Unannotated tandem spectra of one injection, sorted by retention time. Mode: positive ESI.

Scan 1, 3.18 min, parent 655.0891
{"mass_to_charge": [102.0594, 117.0812, 124.0699, 125.0757, 131.0580, 133.0748, 134.0787, 144.0641, 146.0826, 155.0862, 166.0761, 168.0913, 175.0807, 177.0968, 181.0675, 188.0884, 189.0895, 199.0782, 218.0793, 219.1046, 221.1192, 232.1079], "abundance": [29, 13, 24, 5, 10, 100, 7, 18, 20, 24, 16, 11, 7, 49, 5, 6, 5, 5, 7, 8, 14, 6]}

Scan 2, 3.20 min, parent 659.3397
{"mass_to_charge": [102.0575, 111.0632, 124.0707, 131.0579, 133.0741, 144.0656, 146.0840, 155.0894, 166.0800, 168.0917, 177.0972, 178.1004, 190.0996, 193.0582, 221.0962, 235.8094, 238.1042, 265.1441, 313.9685, 369.1566, 437.6897, 525.2507], "abundance": [43, 26, 37, 12, 74, 39, 26, 22, 16, 18, 100, 23, 17, 13, 12, 12, 12, 12, 12, 16, 14, 15]}

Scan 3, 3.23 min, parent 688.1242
{"mass_to_charge": [102.0622, 113.0516, 117.0835, 123.0341, 124.0728, 131.0610, 133.0778, 144.0681, 146.0847, 155.0895, 166.0806, 168.0976, 175.0853, 177.1010, 188.0879, 199.1141, 207.0789, 210.1034, 218.0896, 221.1240, 243.1364, 254.1297], "abundance": [48, 7, 13, 7, 55, 10, 100, 8, 34, 15, 15, 9, 24, 42, 8, 10, 8, 8, 10, 11, 12, 11]}

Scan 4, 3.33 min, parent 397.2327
{"mass_to_charge": [94.9151, 119.0897, 139.0115, 148.1228, 149.0120, 149.0557, 180.0689, 182.9962, 193.0840, 204.0282, 206.0233, 210.9167, 219.0084, 220.0219, 221.0311, 222.0207, 233.0627, 290.9397, 323.1935, 326.9745, 346.7608, 395.2554], "abundance": [11, 11, 11, 11, 12, 15, 11, 14, 14, 93, 29, 14, 11, 100, 13, 14, 16, 11, 11, 12, 13, 12]}

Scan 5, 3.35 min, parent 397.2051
{"mass_to_charge": [104.9738, 112.9798, 115.8885, 115.9474, 130.9912, 133.9575, 169.0465, 188.0431, 204.0130, 205.0195, 206.0088, 219.7979, 220.0058, 221.0088, 222.0035, 223.0867, 229.9012, 267.9729, 269.9639, 306.1355, 332.9943, 373.9358], "abundance": [7, 9, 7, 12, 7, 9, 20, 7, 100, 10, 25, 7, 85, 11, 11, 7, 7, 14, 9, 8, 7, 8]}

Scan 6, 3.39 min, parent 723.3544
{"mass_to_charge": [102.0566, 111.0602, 113.0479, 124.0663, 131.0549, 133.0705, 137.0478, 144.0602, 146.0770, 155.0787, 159.0856, 160.0240, 166.0700, 168.0883, 175.0737, 177.0919, 188.0797, 210.0914, 221.1124, 254.1138, 393.1654, 613.2751], "abundance": [42, 9, 12, 67, 10, 100, 9, 43, 32, 17, 10, 15, 26, 20, 15, 71, 20, 16, 35, 14, 13, 9]}

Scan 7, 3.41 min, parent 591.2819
{"mass_to_charge": [102.0546, 124.0643, 133.0694, 144.0563, 155.0789, 166.0679, 174.0506, 177.0894, 178.9796, 188.0771, 196.0610, 207.0254, 219.0816, 233.0396, 240.0848, 243.0926, 251.0457, 262.0936, 284.1013, 375.1593, 437.1784, 538.2166], "abundance": [61, 35, 100, 56, 26, 44, 42, 65, 28, 37, 29, 23, 24, 53, 23, 24, 36, 41, 34, 23, 33, 23]}

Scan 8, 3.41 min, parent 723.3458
{"mass_to_charge": [102.0575, 121.0483, 133.0676, 138.9900, 139.0345, 146.0757, 152.0461, 166.0696, 174.0468, 175.0699, 177.0897, 201.0905, 204.0468, 207.0293, 240.0799, 249.0083, 339.1460, 350.0721, 383.0606, 414.0294, 463.1886, 576.1393], "abundance": [25, 23, 100, 31, 23, 86, 31, 38, 23, 26, 61, 22, 41, 40, 36, 23, 25, 26, 25, 24, 22, 33]}

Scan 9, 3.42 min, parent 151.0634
{"mass_to_charge": [54.9304, 71.0347, 78.8740, 90.9021, 91.0482, 92.0520, 93.0639, 103.0465, 104.0511, 105.0617, 105.0998, 106.0651, 107.0404, 107.0779, 108.0801, 112.8422, 114.9998, 123.0703, 124.0735, 133.0555, 134.0603, 151.0636], "abundance": [5, 5, 3, 3, 82, 13, 4, 48, 8, 100, 2, 17, 4, 27, 6, 3, 3, 8, 4, 31, 4, 3]}

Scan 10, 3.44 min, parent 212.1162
{"mass_to_charge": [90.8984, 93.0620, 95.0795, 103.0449, 105.0622, 106.0646, 107.9204, 132.9158, 133.0547, 134.0592, 139.0087, 145.0218, 151.1003, 155.0275, 161.9860, 175.9972, 179.9951, 189.0078, 190.0075, 198.0040, 207.0160, 208.0196], "abundance": [7, 6, 4, 18, 31, 6, 4, 4, 100, 5, 5, 37, 4, 4, 20, 5, 7, 55, 6, 8, 53, 6]}

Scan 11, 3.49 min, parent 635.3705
{"mass_to_charge": [102.0664, 113.0566, 115.0726, 117.0899, 124.0782, 133.0836, 134.0850, 144.0728, 146.0909, 147.0342, 155.0974, 166.0883, 168.1017, 174.0707, 177.1081, 188.1006, 190.1145, 219.1143, 251.0656, 437.2254, 525.2778, 551.2878], "abundance": [78, 15, 13, 13, 79, 100, 15, 44, 29, 17, 16, 26, 19, 18, 64, 17, 14, 14, 13, 36, 16, 13]}

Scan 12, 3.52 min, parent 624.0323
{"mass_to_charge": [393.9683, 413.9742, 415.9713, 455.9850, 475.9918, 477.9875, 540.0051, 558.0145, 622.0287, 624.0308], "abundance": [3, 3, 2, 2, 3, 6, 13, 4, 100, 3]}

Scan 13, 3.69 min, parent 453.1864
{"mass_to_charge": [113.0388, 114.0895, 125.0213, 140.0383, 155.1086, 159.0071, 173.0814, 205.1159, 208.0443, 219.1849, 239.0874, 247.1361, 260.0405, 279.1901, 296.1909, 296.8036, 316.8920, 328.9399, 359.2606, 390.7961, 451.2614, 453.1872], "abundance": [11, 9, 9, 10, 9, 9, 10, 11, 9, 13, 9, 9, 9, 8, 8, 9, 9, 9, 11, 9, 13, 100]}

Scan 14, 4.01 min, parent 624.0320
{"mass_to_charge": [331.9517, 393.9700, 413.9751, 455.9875, 475.9925, 477.9879, 540.0046, 558.0145, 622.0287, 624.0305], "abundance": [2, 3, 2, 3, 4, 7, 13, 4, 100, 3]}

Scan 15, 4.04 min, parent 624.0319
{"mass_to_charge": [331.9523, 393.9696, 413.9759, 415.9702, 455.9857, 475.9919, 477.9877, 540.0051, 558.0144, 622.0287, 624.0334], "abundance": [2, 4, 2, 2, 3, 4, 5, 13, 5, 100, 3]}

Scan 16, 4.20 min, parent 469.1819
{"mass_to_charge": [129.0538, 133.0646, 135.0827, 137.0829, 165.0897, 171.1202, 178.9663, 193.0845, 229.0759, 241.7408, 251.0007, 301.0753, 311.0590, 313.0078, 319.1165, 323.2287, 325.1650, 402.8846, 440.2480, 451.1645, 466.9889, 469.1816], "abundance": [12, 32, 8, 8, 9, 8, 8, 8, 8, 8, 8, 9, 8, 8, 9, 12, 9, 9, 8, 9, 8, 100]}

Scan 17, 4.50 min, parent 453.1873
{"mass_to_charge": [119.0850, 133.0653, 135.0779, 157.0107, 181.1226, 203.0250, 215.0376, 226.1265, 238.0558, 259.7328, 265.1038, 303.0750, 303.1183, 316.1066, 319.1105, 320.1167, 357.2139, 371.8628, 393.1587, 407.0492, 451.2858, 453.1863], "abundance": [2, 3, 4, 2, 2, 4, 2, 2, 2, 2, 2, 3, 3, 2, 5, 3, 3, 2, 4, 2, 2, 100]}

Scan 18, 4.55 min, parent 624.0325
{"mass_to_charge": [331.9523, 393.9696, 415.9711, 455.9861, 475.9912, 477.9878, 540.0052, 541.0074, 558.0152, 622.0291, 624.0327], "abundance": [2, 4, 3, 3, 4, 5, 13, 2, 4, 100, 3]}

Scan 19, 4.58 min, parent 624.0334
{"mass_to_charge": [393.9703, 415.9716, 455.9866, 475.9919, 477.9891, 540.0049, 541.0066, 558.0151, 622.0286, 624.0322], "abundance": [4, 2, 3, 3, 5, 13, 3, 5, 100, 3]}

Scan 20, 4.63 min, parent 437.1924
{"mass_to_charge": [107.0855, 111.0860, 113.9684, 117.0059, 139.1183, 140.0099, 158.8992, 160.9504, 215.1395, 219.9682, 223.1459, 235.0381, 244.2321, 266.2830, 283.0860, 303.1144, 316.6760, 337.2071, 341.2012, 369.9254, 374.8661, 437.1920], "abundance": [2, 2, 1, 1, 2, 1, 1, 2, 1, 2, 2, 2, 2, 2, 2, 3, 2, 2, 1, 2, 2, 100]}

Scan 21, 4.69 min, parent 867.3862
{"mass_to_charge": [158.9644, 213.8877, 216.9364, 251.1237, 256.1095, 275.1395, 337.1233, 347.0570, 399.1313, 437.1911, 438.1948, 439.2688, 450.1633, 453.1793, 454.1919, 463.9744, 470.4407, 480.5094, 521.1241, 583.1532, 622.0361, 644.0016], "abundance": [10, 11, 11, 10, 14, 10, 15, 10, 11, 100, 42, 15, 12, 77, 21, 10, 11, 11, 12, 10, 13, 11]}

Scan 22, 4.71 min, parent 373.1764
{"mass_to_charge": [124.0828, 130.9690, 147.1152, 151.0799, 161.1346, 175.0147, 175.0575, 176.0179, 186.0241, 193.0221, 197.0824, 213.0291, 215.0960, 225.0342, 233.1647, 261.0497, 267.9865, 281.1130, 287.1697, 313.2049, 317.1140, 317.1750], "abundance": [7, 7, 11, 14, 12, 100, 8, 9, 8, 10, 11, 15, 13, 10, 8, 22, 7, 8, 8, 8, 38, 8]}

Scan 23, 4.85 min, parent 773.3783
{"mass_to_charge": [175.0146, 231.0776, 275.0664, 331.1296, 332.1324, 333.1386, 387.1923, 388.1940, 389.1994], "abundance": [8, 6, 6, 100, 17, 3, 66, 15, 3]}

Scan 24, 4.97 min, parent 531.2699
{"mass_to_charge": [91.0533, 97.0313, 107.0845, 117.0690, 118.0864, 119.0848, 120.0882, 129.0539, 130.0576, 133.0637, 135.0787, 136.0809, 147.0662, 177.0869, 184.0733, 207.0999, 263.1271, 264.1304, 329.4028, 415.2106], "abundance": [3, 2, 7, 3, 10, 100, 13, 5, 3, 18, 21, 3, 3, 4, 3, 3, 12, 3, 2, 2]}

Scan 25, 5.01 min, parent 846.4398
{"mass_to_charge": [104.0629, 111.0472, 119.0854, 120.0879, 135.0803, 142.9370, 157.1078, 166.0849, 276.7674, 281.1374, 285.2039, 289.3242, 308.0132, 331.1824, 415.2103, 416.2140, 437.1917, 437.2802, 438.1944, 471.1767, 489.1729, 820.1249], "abundance": [5, 4, 34, 10, 18, 5, 4, 5, 5, 5, 5, 4, 5, 4, 25, 7, 100, 4, 8, 5, 4, 5]}

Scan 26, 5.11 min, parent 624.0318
{"mass_to_charge": [331.9530, 393.9686, 413.9736, 455.9848, 475.9921, 477.9875, 540.0045, 558.0143, 622.0288, 624.0314], "abundance": [2, 4, 3, 3, 3, 6, 14, 5, 100, 3]}

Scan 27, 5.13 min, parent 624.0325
{"mass_to_charge": [331.9530, 393.9693, 413.9756, 455.9880, 475.9922, 477.9888, 540.0050, 558.0159, 622.0290, 624.0324], "abundance": [2, 4, 3, 4, 3, 5, 15, 5, 100, 2]}

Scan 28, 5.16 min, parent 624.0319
{"mass_to_charge": [393.9697, 413.9749, 415.9716, 455.9873, 475.9930, 477.9883, 540.0063, 558.0156, 622.0288, 624.0332], "abundance": [4, 2, 2, 3, 4, 6, 11, 5, 100, 2]}

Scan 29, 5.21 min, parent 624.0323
{"mass_to_charge": [393.9689, 413.9741, 415.9711, 455.9843, 475.9915, 477.9871, 540.0049, 541.0087, 558.0142, 622.0291, 624.0323], "abundance": [4, 3, 3, 3, 3, 7, 16, 2, 4, 100, 3]}

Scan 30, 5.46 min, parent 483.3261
{"mass_to_charge": [104.1072, 105.1104, 123.0412, 124.9993, 167.0648, 184.0724, 185.0749, 186.0785, 258.1097, 299.2567, 300.2608, 338.2811, 339.2763, 340.2888, 405.2485, 464.3155, 481.2372, 483.3258], "abundance": [12, 3, 2, 12, 2, 100, 9, 4, 5, 4, 3, 2, 4, 2, 2, 3, 2, 8]}

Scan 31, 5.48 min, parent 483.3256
{"mass_to_charge": [67.0484, 104.1063, 117.0662, 124.9961, 146.8418, 166.0607, 184.0719, 219.0702, 229.0732, 240.0935, 258.1341, 269.9416, 293.2834, 299.2627, 335.1809, 339.2472, 344.1120, 375.9525, 399.1194, 464.3229, 480.3527, 483.3258], "abundance": [6, 30, 5, 10, 5, 7, 100, 6, 12, 7, 6, 5, 5, 6, 5, 6, 6, 6, 5, 13, 8, 9]}

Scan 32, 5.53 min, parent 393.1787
{"mass_to_charge": [136.9359, 137.0528, 138.0553, 151.0470, 153.0925, 179.9741, 184.0722, 191.0406, 191.0735, 193.0797, 219.0113, 229.0821, 234.1553, 239.1303, 257.1093, 267.9074, 269.9284, 285.0964, 304.1807, 315.0546, 376.9512, 393.1784], "abundance": [7, 9, 10, 10, 8, 8, 8, 9, 9, 9, 8, 7, 8, 7, 8, 8, 7, 8, 8, 9, 9, 100]}

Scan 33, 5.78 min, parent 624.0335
{"mass_to_charge": [331.9526, 393.9707, 413.9744, 455.9877, 475.9896, 477.9880, 540.0042, 558.0137, 622.0284, 624.0317], "abundance": [2, 3, 4, 3, 3, 7, 14, 5, 100, 3]}

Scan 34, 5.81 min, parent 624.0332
{"mass_to_charge": [393.9687, 413.9754, 455.9853, 475.9914, 477.9878, 540.0057, 558.0146, 622.0286, 624.0333], "abundance": [3, 3, 3, 4, 8, 13, 4, 100, 2]}

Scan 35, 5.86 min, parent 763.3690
{"mass_to_charge": [104.1071, 105.1118, 129.1058, 184.0727, 185.0749, 237.1303, 330.0907, 345.1339, 393.1804, 394.1811, 459.2485, 460.2433, 470.5310, 496.3357, 515.3185, 515.8124, 518.3196, 519.3320, 520.3248, 552.2946, 760.5836, 761.5933], "abundance": [9, 4, 3, 100, 7, 4, 4, 3, 7, 4, 10, 6, 3, 5, 8, 4, 13, 7, 4, 4, 4, 6]}

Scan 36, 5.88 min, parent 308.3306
{"mass_to_charge": [104.1087, 112.9906, 124.9975, 131.0005, 136.9300, 139.0332, 154.9444, 158.0381, 162.9483, 163.9541, 180.9552, 184.0728, 192.9597, 210.9668, 228.9808, 240.1026, 247.1151, 254.9560, 258.0332, 286.0302, 296.0534, 308.3292], "abundance": [60, 49, 20, 17, 25, 18, 19, 25, 17, 17, 16, 100, 27, 38, 21, 20, 21, 20, 19, 17, 31, 23]}

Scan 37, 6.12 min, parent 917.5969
{"mass_to_charge": [155.0094, 198.0518, 216.0614, 265.2492, 266.2844, 267.2892, 268.2938, 284.2935, 308.2899, 339.2885, 340.2927, 341.2919, 419.2553, 420.2854, 438.2957, 439.3013, 440.3006, 462.2938, 463.2976, 480.3068, 481.3093, 482.3574], "abundance": [9, 4, 8, 4, 16, 3, 3, 10, 6, 100, 20, 5, 13, 10, 66, 13, 5, 23, 8, 79, 24, 3]}

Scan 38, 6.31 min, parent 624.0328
{"mass_to_charge": [331.9511, 351.9586, 393.9694, 413.9751, 415.9717, 455.9866, 475.9930, 477.9883, 540.0052, 558.0176, 622.0289, 624.0330], "abundance": [2, 2, 4, 3, 2, 3, 3, 6, 11, 4, 100, 3]}

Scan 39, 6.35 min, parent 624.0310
{"mass_to_charge": [393.9693, 413.9746, 415.9709, 455.9851, 475.9910, 477.9882, 540.0042, 541.0065, 558.0146, 622.0282, 624.0321], "abundance": [4, 2, 3, 4, 4, 6, 15, 2, 5, 100, 3]}

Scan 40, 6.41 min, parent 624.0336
{"mass_to_charge": [331.9524, 393.9698, 413.9759, 455.9866, 475.9952, 477.9875, 540.0055, 541.0048, 558.0153, 622.0289, 624.0330], "abundance": [2, 4, 2, 3, 3, 6, 12, 2, 6, 100, 3]}

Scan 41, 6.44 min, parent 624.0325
{"mass_to_charge": [393.9700, 415.9698, 455.9846, 475.9907, 477.9879, 540.0049, 541.0057, 558.0134, 622.0286, 624.0339], "abundance": [3, 3, 3, 4, 5, 13, 2, 3, 100, 3]}

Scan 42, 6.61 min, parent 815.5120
{"mass_to_charge": [98.9821, 184.0727, 211.8491, 229.0642, 231.1357, 247.2049, 337.2732, 341.3040, 342.3054, 363.0193, 376.1839, 424.2557, 440.7200, 462.2721, 571.7308, 582.4413, 586.2614, 633.5818, 676.1420, 702.1959, 799.7319, 815.5126], "abundance": [4, 25, 5, 4, 5, 5, 4, 11, 7, 4, 4, 4, 4, 5, 4, 4, 4, 4, 5, 4, 4, 100]}

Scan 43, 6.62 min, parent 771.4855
{"mass_to_charge": [85.0828, 135.0797, 137.0599, 182.0897, 184.0719, 201.0031, 214.1221, 233.7329, 239.1213, 248.2217, 303.9626, 334.1664, 353.7586, 441.0748, 446.2624, 459.0212, 467.6943, 502.2581, 511.2597, 567.0871, 569.7647, 771.4851], "abundance": [3, 3, 3, 3, 14, 3, 3, 3, 2, 3, 3, 3, 4, 2, 3, 3, 3, 3, 2, 3, 3, 100]}

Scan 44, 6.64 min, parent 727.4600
{"mass_to_charge": [124.9991, 163.1114, 184.0746, 210.0635, 267.8035, 282.8356, 293.2052, 315.2736, 335.9384, 339.2894, 450.4714, 455.2133, 463.2513, 464.2573, 475.0611, 499.2289, 532.0580, 557.3120, 643.1942, 707.3145, 723.8032, 727.4588], "abundance": [2, 2, 7, 2, 2, 2, 2, 2, 2, 2, 2, 2, 2, 2, 2, 2, 2, 2, 2, 2, 2, 100]}

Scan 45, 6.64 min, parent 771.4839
{"mass_to_charge": [125.0035, 178.1150, 184.0736, 207.0621, 217.0449, 248.2068, 289.2466, 292.2311, 331.0777, 382.1057, 419.1836, 422.1497, 446.0650, 447.2665, 505.0327, 509.3751, 531.7280, 595.0876, 608.6199, 684.5984, 750.7675, 771.4849], "abundance": [3, 3, 17, 3, 2, 3, 2, 3, 3, 3, 4, 3, 3, 3, 2, 2, 2, 3, 2, 2, 3, 100]}

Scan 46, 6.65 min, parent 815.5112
{"mass_to_charge": [159.0798, 179.1112, 184.0735, 186.0758, 201.1272, 203.7716, 247.2048, 265.9104, 289.2483, 304.1289, 339.2896, 393.2402, 419.1799, 461.0378, 513.1731, 549.2000, 558.1852, 682.9507, 699.3964, 716.2185, 761.5466, 815.5109], "abundance": [3, 5, 22, 3, 3, 3, 3, 3, 3, 4, 3, 3, 5, 3, 3, 3, 3, 3, 3, 3, 3, 100]}

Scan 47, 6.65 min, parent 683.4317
{"mass_to_charge": [131.0510, 184.0741, 186.0839, 197.0491, 200.1304, 210.1224, 227.1309, 230.1395, 243.1277, 265.1300, 322.2543, 362.1526, 390.2462, 451.0960, 451.2100, 468.8815, 478.2769, 598.3312, 623.0234, 626.1382, 633.7966, 683.4329], "abundance": [2, 4, 2, 2, 2, 2, 2, 2, 2, 2, 2, 2, 2, 2, 2, 2, 2, 2, 2, 2, 2, 100]}

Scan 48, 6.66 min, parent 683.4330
{"mass_to_charge": [119.0880, 133.0887, 156.1029, 165.0950, 171.0586, 184.0730, 215.2359, 247.2018, 250.9128, 293.2374, 331.1681, 365.4396, 373.1251, 383.1128, 387.1268, 392.1887, 407.1415, 443.1646, 446.6782, 597.3322, 626.3232, 683.4337], "abundance": [1, 2, 1, 2, 1, 3, 1, 2, 1, 1, 2, 2, 2, 1, 1, 1, 1, 1, 1, 3, 2, 100]}

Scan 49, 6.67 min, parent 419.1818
{"mass_to_charge": [110.0348, 133.1002, 136.9365, 139.0990, 154.9452, 156.0160, 163.0166, 168.0943, 178.1177, 207.8265, 230.1184, 246.2339, 257.1254, 263.2430, 269.0867, 285.1085, 313.1754, 324.2878, 339.2240, 357.2300, 417.2742, 419.1792], "abundance": [8, 7, 8, 8, 8, 7, 7, 7, 7, 7, 7, 7, 7, 7, 7, 13, 15, 7, 10, 9, 11, 100]}

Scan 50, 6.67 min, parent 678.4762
{"mass_to_charge": [121.0627, 133.0839, 148.0849, 152.1496, 165.0936, 177.1133, 184.0732, 196.9908, 235.1313, 247.2045, 248.2103, 273.2225, 279.1625, 291.2278, 292.2357, 323.9693, 335.2537, 419.1760, 436.1832, 662.4558, 663.4609, 678.4792], "abundance": [13, 68, 12, 13, 18, 33, 52, 12, 18, 100, 23, 23, 13, 50, 18, 13, 16, 22, 15, 22, 13, 21]}

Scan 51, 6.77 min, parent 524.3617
{"mass_to_charge": [104.1052, 124.9978, 184.0701, 185.0735, 341.2990, 506.3499, 524.3602], "abundance": [16, 5, 100, 6, 5, 5, 17]}

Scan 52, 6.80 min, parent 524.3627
{"mass_to_charge": [104.1054, 124.9979, 184.0705, 185.0726, 258.1049, 341.2980, 506.3511, 524.3615], "abundance": [17, 5, 100, 6, 3, 4, 4, 14]}

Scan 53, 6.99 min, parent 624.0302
{"mass_to_charge": [351.9582, 393.9689, 415.9707, 455.9844, 475.9918, 477.9894, 540.0046, 541.0073, 558.0154, 622.0285, 624.0347], "abundance": [2, 3, 3, 4, 3, 5, 13, 2, 4, 100, 3]}

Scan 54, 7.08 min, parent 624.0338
{"mass_to_charge": [323.2555, 393.9696, 413.9762, 455.9851, 475.9908, 477.9864, 540.0046, 558.0141, 622.0284, 624.0338], "abundance": [2, 3, 2, 3, 4, 6, 13, 5, 100, 2]}

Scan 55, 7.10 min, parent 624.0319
{"mass_to_charge": [289.9439, 331.9537, 393.9694, 413.9749, 415.9721, 455.9862, 475.9922, 477.9887, 540.0046, 558.0134, 622.0289, 624.0341], "abundance": [2, 2, 3, 3, 2, 4, 5, 6, 13, 5, 100, 2]}

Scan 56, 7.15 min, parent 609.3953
{"mass_to_charge": [103.1201, 112.9670, 123.0797, 124.0497, 125.0035, 165.0950, 184.0749, 185.0778, 188.1531, 267.0266, 312.9695, 314.2860, 317.1257, 331.2164, 355.2256, 366.9840, 409.4953, 493.1229, 493.4850, 504.3495, 567.0397, 609.3937], "abundance": [9, 10, 9, 9, 9, 10, 18, 9, 8, 12, 9, 10, 12, 15, 9, 11, 10, 9, 10, 11, 10, 100]}

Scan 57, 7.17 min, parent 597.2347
{"mass_to_charge": [105.0731, 107.0876, 121.0614, 129.1013, 147.1205, 170.9956, 172.9899, 180.1111, 184.0708, 294.1725, 321.2344, 337.0217, 366.2607, 393.0880, 429.0469, 485.1117, 524.2645, 541.1735, 542.1735, 581.2301, 595.3770, 597.2312], "abundance": [18, 18, 15, 16, 15, 16, 16, 19, 18, 15, 20, 51, 15, 26, 24, 28, 30, 100, 38, 19, 25, 33]}

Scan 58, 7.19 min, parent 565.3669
{"mass_to_charge": [153.1614, 161.1009, 180.9702, 184.0760, 187.0667, 197.1635, 217.1617, 238.1142, 268.1451, 275.1956, 291.1698, 296.2148, 305.8089, 339.2142, 341.3006, 344.0788, 347.2719, 363.0722, 378.0250, 430.8729, 478.3333, 565.3703], "abundance": [7, 13, 6, 6, 6, 6, 9, 6, 6, 7, 6, 6, 7, 6, 11, 6, 6, 7, 6, 6, 6, 100]}

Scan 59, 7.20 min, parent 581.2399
{"mass_to_charge": [133.0611, 147.1151, 159.0841, 193.1203, 217.1606, 231.0766, 243.0794, 260.1642, 261.1678, 295.1136, 313.1219, 346.1714, 362.1761, 393.0849, 393.1503, 394.0899, 395.0924, 465.2310, 525.1774, 526.1866, 579.4081, 581.2412], "abundance": [8, 14, 7, 9, 7, 14, 7, 11, 7, 7, 10, 8, 8, 90, 8, 22, 11, 7, 59, 19, 7, 100]}

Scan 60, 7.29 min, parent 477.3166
{"mass_to_charge": [112.9943, 119.8439, 156.0768, 193.0956, 221.1580, 238.9704, 254.9749, 266.2570, 276.9756, 281.0696, 313.1626, 323.2253, 337.2018, 337.2691, 339.2953, 396.7083, 402.1111, 409.2415, 412.4688, 433.2416, 437.1322, 477.3159], "abundance": [7, 7, 7, 6, 7, 10, 7, 7, 9, 8, 6, 8, 6, 7, 7, 6, 6, 8, 8, 6, 12, 100]}

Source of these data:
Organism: Homo sapiens
MS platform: maXis
Study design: Human gastrointestinal mucosal biopsies and stool were profiled by untargeted LC-MS metabolomics. Aqueous and organic extraction fractions were measured separately.
Material: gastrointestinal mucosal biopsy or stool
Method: organic extract, maXis
Data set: Human dataset
